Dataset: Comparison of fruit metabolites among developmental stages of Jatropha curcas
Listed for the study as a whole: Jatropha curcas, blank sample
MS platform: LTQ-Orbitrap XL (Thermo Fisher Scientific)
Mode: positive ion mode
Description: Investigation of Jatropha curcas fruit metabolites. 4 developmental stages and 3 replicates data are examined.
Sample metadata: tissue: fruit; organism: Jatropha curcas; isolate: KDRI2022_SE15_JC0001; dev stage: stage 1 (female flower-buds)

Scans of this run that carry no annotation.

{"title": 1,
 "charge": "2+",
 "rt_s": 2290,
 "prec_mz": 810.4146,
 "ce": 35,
 "moz": [666.0674,679.8065,680.4504,722.6158,736.5961,737.5797,788.0964,793.1109,801.8359,1065.4680,1164.4402,1165.5381,1221.4695,1222.5389],
 "rel": [120,279,228,104,1000,147,159,57,135,85,167,105,65,53]}

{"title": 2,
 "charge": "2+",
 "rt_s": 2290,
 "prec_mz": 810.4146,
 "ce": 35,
 "moz": [666.1058,680.0800,681.1092,722.7023,736.4164,737.0430,787.8893,788.5297,793.7000,802.1197,1065.4171,1164.5085,1165.4872,1221.4775],
 "rel": [236,824,206,212,1000,893,176,145,113,397,129,325,172,135]}

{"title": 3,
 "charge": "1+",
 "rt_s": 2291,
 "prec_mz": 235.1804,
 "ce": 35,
 "moz": [86.0609,87.0439,151.0751,166.0783,221.1236],
 "rel": [1000,468,95,688,22]}

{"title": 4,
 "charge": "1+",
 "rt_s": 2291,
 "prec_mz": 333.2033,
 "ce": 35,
 "moz": [221.1808,235.0933,236.0888,241.2283,249.1933,251.1556,252.2376,263.0934,275.2635,292.3172,297.2173,313.9919,315.2191,316.2939],
 "rel": [698,654,104,49,131,1000,137,53,134,88,51,50,693,224]}

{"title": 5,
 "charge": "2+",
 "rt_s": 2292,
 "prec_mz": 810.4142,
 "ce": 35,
 "moz": [666.1444,680.0574,681.0577,722.7381,736.3708,737.0736,787.8420,788.6103,793.1699,801.8495,1065.4043,1164.4188,1165.5039,1221.4784],
 "rel": [200,814,188,198,1000,924,140,161,125,229,138,322,213,137]}

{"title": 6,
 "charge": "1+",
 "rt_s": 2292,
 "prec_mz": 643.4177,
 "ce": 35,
 "moz": [333.2181,613.1178,614.2058,623.2791],
 "rel": [1000,16,11,11]}

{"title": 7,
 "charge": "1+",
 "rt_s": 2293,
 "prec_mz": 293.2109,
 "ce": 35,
 "moz": [123.1203,133.1101,145.1684,147.1750,159.0969,165.1745,171.1195,173.1115,193.1867,223.2060,229.2545,239.2591,257.2968,275.2038],
 "rel": [14,16,17,27,23,17,15,15,14,17,16,49,71,1000]}

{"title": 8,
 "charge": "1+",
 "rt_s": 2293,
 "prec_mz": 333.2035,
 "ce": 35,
 "moz": [177.1908,221.2036,222.1576,235.1050,236.2841,246.2730,249.1680,251.2354,252.1529,275.2696,292.2958,313.8922,315.1991,316.2955],
 "rel": [53,483,58,653,125,60,123,1000,117,163,107,99,648,189]}

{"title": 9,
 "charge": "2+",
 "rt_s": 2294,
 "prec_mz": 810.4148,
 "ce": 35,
 "moz": [665.8055,666.5317,680.0613,681.0150,723.0333,736.3647,737.1248,788.1066,793.1442,801.7778,1065.4713,1164.5146,1165.5563,1221.4495],
 "rel": [109,141,890,175,143,986,1000,249,121,249,161,344,175,124]}

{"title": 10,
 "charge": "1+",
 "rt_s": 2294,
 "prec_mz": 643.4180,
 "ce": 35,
 "moz": [333.1924,613.3306,614.3018],
 "rel": [1000,13,12]}

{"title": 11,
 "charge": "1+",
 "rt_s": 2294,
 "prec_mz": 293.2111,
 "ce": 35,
 "moz": [133.1581,145.0585,147.0760,149.0596,159.1723,163.1891,165.1895,173.2226,193.1078,223.2352,235.2060,247.2592,257.3130,275.2206],
 "rel": [16,25,23,15,19,17,19,14,13,16,13,18,63,1000]}

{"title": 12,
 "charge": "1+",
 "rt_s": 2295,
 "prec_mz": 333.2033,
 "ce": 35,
 "moz": [221.1487,222.1295,235.1030,236.1860,247.2226,248.9439,251.1735,252.1913,274.2842,275.2684,292.3608,297.1733,315.2731,316.2319],
 "rel": [637,53,776,89,33,67,1000,135,82,121,160,38,723,284]}

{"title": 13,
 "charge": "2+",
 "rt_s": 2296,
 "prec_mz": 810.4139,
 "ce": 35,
 "moz": [666.0168,680.0784,681.1392,722.6093,736.4065,737.0798,788.0828,793.1313,802.0097,994.4354,1065.3696,1164.4984,1165.4867,1221.4841],
 "rel": [191,838,156,232,971,1000,255,96,233,78,154,299,204,141]}

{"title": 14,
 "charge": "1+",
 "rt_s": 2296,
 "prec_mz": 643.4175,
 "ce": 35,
 "moz": [333.2093,613.2753,614.3212,623.2550,624.6272,625.4567],
 "rel": [1000,18,14,16,13,10]}

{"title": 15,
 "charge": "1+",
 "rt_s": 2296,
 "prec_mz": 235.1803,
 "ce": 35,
 "moz": [86.0540,87.0962,151.0388,166.0764,221.1103],
 "rel": [1000,500,101,777,21]}

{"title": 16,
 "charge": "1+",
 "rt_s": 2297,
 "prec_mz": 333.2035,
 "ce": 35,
 "moz": [221.1594,235.2033,236.0940,247.0941,249.2235,251.1268,252.1047,273.1112,275.3411,292.1204,313.0297,314.1214,315.3279,316.2703],
 "rel": [618,847,61,93,75,1000,132,45,106,124,52,77,599,283]}

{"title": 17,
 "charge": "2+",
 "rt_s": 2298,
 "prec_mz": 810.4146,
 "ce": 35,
 "moz": [666.0979,680.0887,681.0544,722.3656,723.2604,736.5405,737.4965,788.0168,801.8463,1065.3750,1164.4674,1165.5039,1221.5228,1222.5365],
 "rel": [147,534,111,79,78,1000,206,158,150,79,190,117,75,57]}

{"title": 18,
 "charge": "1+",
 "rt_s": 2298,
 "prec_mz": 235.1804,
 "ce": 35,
 "moz": [86.0575,87.1174,166.1778],
 "rel": [1000,54,64]}

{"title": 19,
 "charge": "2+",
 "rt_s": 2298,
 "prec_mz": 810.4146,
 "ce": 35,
 "moz": [666.1463,680.1144,681.0705,722.7369,736.3871,737.0128,788.4261,801.8589,802.5076,1065.4646,1164.4932,1165.4934,1221.5605,1222.5667],
 "rel": [199,789,127,215,584,1000,212,510,330,119,269,199,111,99]}

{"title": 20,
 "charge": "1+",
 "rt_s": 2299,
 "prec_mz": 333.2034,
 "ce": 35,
 "moz": [195.1016,221.0656,235.1939,246.2768,247.1678,249.1428,251.2522,252.1436,275.1824,287.1199,292.2330,311.3459,315.2830,316.2430],
 "rel": [102,863,753,74,150,78,1000,99,102,72,159,72,702,278]}

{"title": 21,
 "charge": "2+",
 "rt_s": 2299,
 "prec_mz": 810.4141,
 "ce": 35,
 "moz": [666.1175,679.7753,680.5455,722.5931,736.5923,737.5407,787.8079,788.6450,793.6497,801.7763,1065.4727,1164.4658,1165.4943,1221.4551],
 "rel": [135,284,285,124,1000,197,83,111,58,132,103,166,119,60]}

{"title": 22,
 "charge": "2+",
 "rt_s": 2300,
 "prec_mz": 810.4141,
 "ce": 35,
 "moz": [666.0235,680.0621,681.0645,722.6268,736.5865,737.5640,788.1020,801.9315,1065.4574,1066.5183,1164.4497,1165.5325,1221.5048,1222.5977],
 "rel": [109,466,100,150,1000,254,167,319,80,52,171,113,76,53]}

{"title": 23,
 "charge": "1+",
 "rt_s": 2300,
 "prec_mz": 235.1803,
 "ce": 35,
 "moz": [86.0832,87.0787,151.0798,166.1064,221.2475],
 "rel": [1000,398,85,697,16]}

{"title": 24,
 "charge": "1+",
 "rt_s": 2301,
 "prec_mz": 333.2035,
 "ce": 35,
 "moz": [151.1625,195.1968,221.1051,235.0869,236.1599,247.2775,251.1414,252.1313,255.0873,275.1703,313.1834,314.1527,315.2300,316.2496],
 "rel": [81,467,446,1000,185,151,802,106,99,250,106,142,908,409]}

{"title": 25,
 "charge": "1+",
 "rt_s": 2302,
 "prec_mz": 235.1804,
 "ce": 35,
 "moz": [86.0359,87.0506,151.1298,166.1137],
 "rel": [1000,60,10,79]}

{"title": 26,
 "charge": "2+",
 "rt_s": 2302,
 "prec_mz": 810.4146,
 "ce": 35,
 "moz": [665.9235,666.5678,680.0936,681.0078,722.3923,723.0853,736.4258,737.0457,788.1546,801.8992,802.5899,1065.4858,1164.5000,1165.5275],
 "rel": [129,139,856,197,121,174,816,1000,290,731,358,140,288,233]}

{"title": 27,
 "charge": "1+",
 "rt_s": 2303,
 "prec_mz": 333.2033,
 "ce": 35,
 "moz": [151.0749,195.1003,221.1566,235.1822,236.1410,239.0460,251.1657,254.9775,259.1635,275.2226,292.3411,313.7513,315.0897,316.2046],
 "rel": [114,1000,394,821,175,80,798,186,123,248,80,79,890,346]}

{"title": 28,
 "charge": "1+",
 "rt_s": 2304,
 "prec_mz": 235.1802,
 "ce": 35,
 "moz": [86.0537,151.0421,166.0654,167.1154],
 "rel": [1000,10,93,10]}

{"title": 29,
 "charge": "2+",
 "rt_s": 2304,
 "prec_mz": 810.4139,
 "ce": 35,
 "moz": [666.1340,680.1124,681.0020,722.6988,736.6388,737.4622,787.8202,788.5811,801.8527,802.5112,1065.4270,1164.4199,1165.4644,1222.4291],
 "rel": [123,497,105,151,1000,177,62,119,364,268,81,175,158,66]}

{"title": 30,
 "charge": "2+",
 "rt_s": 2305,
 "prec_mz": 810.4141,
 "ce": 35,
 "moz": [666.0461,679.7930,680.4200,681.1108,722.6664,736.3594,737.0620,787.7261,788.5229,801.7535,1065.3721,1164.4368,1165.4839,1221.4600],
 "rel": [254,485,339,162,232,1000,965,167,154,237,135,308,195,126]}
